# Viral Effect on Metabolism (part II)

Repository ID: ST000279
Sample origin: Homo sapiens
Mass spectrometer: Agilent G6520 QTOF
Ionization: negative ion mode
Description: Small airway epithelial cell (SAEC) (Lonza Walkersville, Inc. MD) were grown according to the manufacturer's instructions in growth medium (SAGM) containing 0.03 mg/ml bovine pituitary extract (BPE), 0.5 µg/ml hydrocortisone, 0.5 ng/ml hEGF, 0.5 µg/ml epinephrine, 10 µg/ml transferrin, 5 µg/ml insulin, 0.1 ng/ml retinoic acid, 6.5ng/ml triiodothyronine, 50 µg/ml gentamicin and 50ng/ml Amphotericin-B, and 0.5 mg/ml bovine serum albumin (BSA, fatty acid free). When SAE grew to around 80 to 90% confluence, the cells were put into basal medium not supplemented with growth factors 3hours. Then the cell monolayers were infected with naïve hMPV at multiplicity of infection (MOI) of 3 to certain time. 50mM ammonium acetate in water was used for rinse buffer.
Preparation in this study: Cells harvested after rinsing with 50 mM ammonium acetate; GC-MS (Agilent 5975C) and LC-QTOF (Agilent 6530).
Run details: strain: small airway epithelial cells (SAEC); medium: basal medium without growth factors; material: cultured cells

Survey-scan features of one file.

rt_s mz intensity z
116 816.573 1.7e4 1
116 538.517 9.8e3 1
116 761.576 8.3e3 -
116 788.543 7.2e3 1
116 390.253 5.9e3 -
117 790.553 2.0e4 1
117 844.603 1.2e4 1
117 764.540 8.3e3 1
117 762.549 7.2e3 -
117 804.599 6.2e3 1
117 449.340 5.4e3 -
118 239.062 1.2e4 -
118 313.078 1.1e4 1
118 223.029 9.6e3 1
118 596.524 8.2e3 -
118 776.575 7.5e3 1
118 389.325 6.4e3 -
118 598.538 4.8e3 -
118 646.612 4.7e3 1
119 165.041 1.2e4 -
120 315.289 1.2e4 1
120 385.072 6.2e3 1
122 336.326 2.1e4 1
122 423.110 6.7e3 -
123 341.109 6.3e5 1
123 363.090 4.7e4 1
123 727.188 5.5e3 1
123 428.872 5.3e3 -
124 683.224 1.1e5 1
124 705.205 3.3e4 1
124 59.015 2.1e4 -
124 239.238 5.8e3 1
124 399.071 4.6e3 -
125 401.128 4.0e4 1
125 721.179 6.8e3 1
125 430.870 4.5e3 -
127 367.105 9.8e3 1
127 343.162 8.1e3 1
128 473.219 7.4e3 1
129 219.175 4.9e4 1
129 170.028 1.3e4 1
130 445.186 1.7e4 1
131 205.160 9.7e3 -
137 377.084 8.6e4 1
137 247.046 5.0e3 -
138 265.147 7.9e4 1
138 293.178 2.5e4 1
138 221.027 2.4e4 1
138 172.958 1.9e4 -
138 235.043 1.5e4 1
138 237.091 1.5e4 1
138 154.947 1.4e4 -
138 249.051 5.9e3 -
138 579.205 5.4e3 1
138 116.928 4.9e3 -
139 311.169 8.3e3 1
139 120.038 8.1e3 -
139 207.012 6.1e3 -
140 215.033 3.0e4 1
140 325.184 6.0e3 1
140 136.937 4.6e3 -
140 121.030 4.3e3 -
142 119.036 1.1e5 -
142 982.991 7.8e4 1
142 966.997 5.8e4 1
142 966.000 4.3e4 -
142 1033.988 1.6e4 1
142 955.971 1.1e4 1
142 125.009 8.9e3 -
143 820.571 4.5e4 1
143 996.010 1.9e4 1
143 793.545 1.8e4 1
143 940.001 1.8e4 1
143 780.574 1.0e4 1
143 779.569 7.9e3 -
143 807.593 7.2e3 -
143 767.528 6.3e3 1
143 671.465 4.9e3 -
143 758.569 4.6e3 -
144 790.553 3.0e4 1
144 816.573 2.2e4 1
144 844.603 2.0e4 1
144 235.181 1.4e4 -
144 765.561 9.8e3 -
144 788.544 8.5e3 1
144 698.553 7.4e3 -
144 616.468 5.7e3 1
144 842.587 4.5e3 -
145 761.579 3.0e4 -
145 233.154 1.9e4 -
145 759.565 5.6e3 1
147 253.074 7.9e3 -
149 752.557 1.7e4 1
149 750.543 1.7e4 1
149 766.538 8.6e3 1
149 768.552 8.5e3 1
149 423.109 5.0e3 -
150 724.527 2.6e4 1
150 748.527 1.2e4 1
151 742.537 3.8e4 1
